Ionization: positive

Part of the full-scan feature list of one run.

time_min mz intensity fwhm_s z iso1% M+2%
12.61 112.088 8.1e0 8 - - -
12.62 517.362 1.5e1 3 - - -
12.62 101.063 9.6e0 5 - - -
12.63 139.984 4.9e1 6 - - -
12.63 142.991 1.5e1 6 - - -
12.64 158.962 4.4e1 13 - - -
12.64 182.969 3.2e1 8 - - -
12.64 149.022 2.6e1 8 - - -
12.64 128.949 2.2e1 7 - - -
12.64 165.987 1.9e1 5 - - -
12.65 186.975 2.9e1 6 - - -
12.66 115.962 2.8e1 19 - - -
12.66 286.895 6.1e0 5 - - -
12.67 335.263 1.1e1 2 - - -
12.67 438.376 7.1e0 5 - - -
12.68 468.384 2.0e1 11 - - -
12.68 223.988 1.6e1 6 - - -
12.68 184.981 4.1e1 5 - - -
12.68 473.335 2.0e1 9 - - -
12.68 111.978 1.1e1 6 - - -
12.68 224.983 6.1e0 2 - - -
12.70 139.987 5.8e1 23 - - -
12.70 100.012 1.4e1 7 - - -
12.70 137.968 1.1e1 5 - - -
12.70 114.013 6.1e0 6 - - -
12.72 241.881 2.1e1 10 - - -
12.74 429.312 2.7e1 10 - - -
12.74 100.008 1.7e1 14 - - -
12.74 184.978 4.7e1 6 1 13 -
12.74 424.364 1.9e1 5 - - -
12.74 137.963 1.7e1 3 - - -
12.74 101.071 1.3e1 5 - - -
12.75 473.335 2.4e1 5 - - -
12.75 101.503 1.1e1 3 - - -
12.76 140.994 2.2e1 6 - - -
12.76 243.879 2.0e1 3 - - -
12.76 452.387 1.5e1 4 - - -
12.76 394.340 6.1e0 3 - - -
12.77 112.516 3.4e1 15 - - -
12.77 474.345 8.1e0 4 - - -
12.78 110.514 6.1e0 2 - - -
12.79 451.351 1.1e1 5 - - -
12.79 149.022 8.8e0 4 - - -
12.79 109.517 6.7e0 5 - - -
12.79 408.351 1.6e1 8 - - -
12.80 154.990 1.3e1 4 - - -
12.81 128.951 2.1e1 10 - - -
12.81 243.882 1.8e1 8 - - -
12.81 433.226 8.1e0 5 - - -
12.82 113.961 3.6e1 9 - - -
12.83 512.405 1.4e1 6 - - -
12.84 223.985 1.9e1 8 - - -
12.84 364.335 9.1e0 4 - - -
12.85 158.962 3.8e1 29 - - -
12.85 335.255 2.0e1 3 - - -
12.85 153.954 8.1e0 5 - - -
12.85 114.011 6.1e0 6 - - -
12.86 184.984 4.9e1 14 - - -
12.86 158.000 2.2e1 12 - - -
12.86 407.339 1.2e1 6 - - -
12.87 111.519 4.5e1 44 - - -
12.87 113.014 3.1e1 42 - - -
12.87 142.992 1.2e1 8 - - -
12.87 101.506 1.1e1 4 - - -
12.90 429.311 3.1e1 10 - - -
12.90 385.287 2.5e1 9 - - -
12.90 338.277 2.2e1 5 - - -
12.90 101.069 1.5e1 16 - - -
12.90 100.013 1.3e1 10 - - -
12.90 563.186 9.0e0 7 - - -
12.90 101.008 1.0e1 7 - - -
12.90 312.353 6.1e0 5 - - -
12.91 512.410 1.4e1 6 - - -
12.93 182.967 3.2e1 7 - - -
12.94 509.277 3.9e1 14 - - -
12.94 489.256 1.1e1 4 - - -
12.95 491.268 2.0e1 4 - - -
12.95 153.956 6.1e0 5 - - -
12.95 141.987 2.3e1 7 - - -
12.95 241.883 1.8e1 3 - - -
12.95 223.982 1.7e1 3 - - -
12.95 452.378 1.0e1 4 - - -
12.98 137.966 1.8e1 3 - - -
12.99 142.986 1.3e1 7 - - -
13.00 243.879 2.5e1 5 - - -
13.00 145.952 2.4e1 4 - - -
13.01 711.450 2.0e1 5 - - -
13.01 549.402 1.5e1 2 - - -
13.01 286.904 7.1e0 5 - - -
13.01 186.973 3.9e1 7 - - -
13.01 101.506 1.7e1 5 - - -
13.01 363.305 1.6e1 4 - - -
13.01 114.017 9.1e0 13 - - -
13.02 284.905 1.8e1 5 - - -
13.02 130.966 1.1e1 3 - - -
13.03 873.510 2.1e1 8 - - -
13.03 100.008 1.3e1 6 - - -
13.04 111.517 4.2e1 11 - - -
13.04 510.278 7.1e0 4 - - -
13.05 115.965 3.3e1 36 - - -
13.06 243.886 2.8e1 8 - - -
13.06 110.016 2.8e1 8 - - -
13.06 113.963 2.8e1 22 - - -
13.06 659.356 1.6e1 4 - - -
13.06 466.217 1.0e1 4 - - -
13.06 112.512 1.9e1 5 - - -
13.07 165.984 1.7e1 4 - - -
13.07 245.882 1.6e1 3 - - -
13.07 874.492 1.0e1 6 - - -
13.07 712.463 9.1e0 7 - - -
13.07 149.022 7.1e0 7 - - -
13.08 143.962 4.2e1 4 - - -
13.08 531.388 3.1e1 10 1 39 -
13.08 156.997 7.1e0 3 - - -
13.09 145.956 2.1e1 5 - - -
13.09 341.260 1.8e1 6 - - -
13.10 896.484 7.1e0 5 - - -
13.11 111.976 9.2e0 4 - - -
13.12 143.958 4.6e1 20 - - -
13.12 137.961 1.4e1 3 - - -
13.12 438.398 9.8e0 6 - - -
13.13 101.007 1.0e1 10 - - -
13.15 184.985 4.7e1 8 - - -
13.16 532.415 1.1e1 3 - - -
13.16 284.901 1.0e1 4 - - -
13.16 183.960 7.1e0 4 - - -
13.17 101.075 1.3e1 3 - - -
13.17 125.966 1.3e1 4 - - -
13.17 137.964 1.4e1 4 - - -
13.17 130.005 6.7e0 5 - - -
13.19 110.018 2.9e1 11 - - -
13.20 364.336 8.5e0 4 - - -
13.20 178.996 7.1e0 3 - - -
13.21 117.955 1.6e1 2 - - -
13.21 353.269 1.5e1 5 - - -
13.21 100.012 1.1e1 9 - - -
13.22 110.014 2.5e1 4 - - -
13.23 143.959 4.8e1 16 - - -
13.23 141.982 2.9e1 5 - - -
13.23 145.950 2.0e1 7 - - -
13.23 282.910 6.3e0 6 - - -
13.23 144.979 1.1e1 4 - - -
13.24 165.985 2.6e1 5 - - -
13.24 417.237 2.1e1 4 - - -
13.25 337.268 3.8e1 7 - - -
13.25 101.508 1.1e1 7 - - -
13.25 111.980 9.6e0 6 - - -
13.26 128.947 1.1e1 4 - - -
13.27 158.960 2.9e1 3 - - -
13.27 424.343 1.0e1 4 - - -
13.27 138.974 7.7e0 4 - - -
13.28 243.879 3.5e1 7 - - -
13.28 113.014 2.6e1 13 - - -
13.28 223.985 2.0e1 14 - - -
13.28 526.415 1.1e1 5 - - -
13.28 357.268 1.0e1 5 - - -
13.28 364.344 6.1e0 4 - - -
13.30 140.996 3.4e1 16 - - -
13.30 366.368 1.7e1 5 - - -
13.30 114.014 1.3e1 10 - - -
13.31 115.961 3.6e1 6 - - -
13.31 182.957 2.0e1 4 - - -
13.31 284.902 1.4e1 7 - - -
13.31 156.994 1.4e1 3 - - -
13.33 184.984 5.5e1 19 - - -
13.33 100.009 1.6e1 17 - - -
13.33 113.512 7.1e0 5 - - -
13.35 435.235 1.5e1 3 - - -
13.36 141.981 3.0e1 4 - - -
13.37 124.960 7.1e0 4 - - -
13.38 101.071 2.6e1 5 - - -
13.38 489.144 8.1e0 4 - - -
13.39 142.989 1.8e1 5 - - -
13.39 144.981 1.4e1 8 - - -
13.39 167.985 7.1e0 3 - - -
13.39 158.962 3.2e1 5 - - -
13.39 145.951 2.1e1 8 - - -
13.39 178.989 9.1e0 12 - - -
13.40 186.981 2.2e1 3 - - -
13.40 130.967 7.1e0 3 - - -
13.41 141.957 2.1e1 6 - - -
13.41 353.263 1.3e1 5 - - -
13.45 165.987 1.9e1 11 - - -
13.45 137.963 1.2e1 7 - - -
13.46 140.993 3.6e1 12 - - -
13.46 144.978 1.5e1 4 - - -
13.47 110.015 2.4e1 10 - - -
13.50 482.375 1.2e1 3 - - -
13.50 284.905 1.5e1 5 - - -
13.50 167.987 1.0e1 5 - - -
13.51 510.287 7.1e0 7 - - -
13.51 101.011 7.1e0 4 - - -
13.52 223.987 1.8e1 18 - - -
13.53 115.963 3.0e1 7 - - -
13.53 448.253 2.2e1 4 - - -
13.53 142.991 1.9e1 5 - - -
13.53 156.983 8.1e0 4 - - -
13.53 102.125 6.1e0 4 - - -
13.54 101.506 1.4e1 6 - - -
13.55 145.951 1.7e1 5 - - -
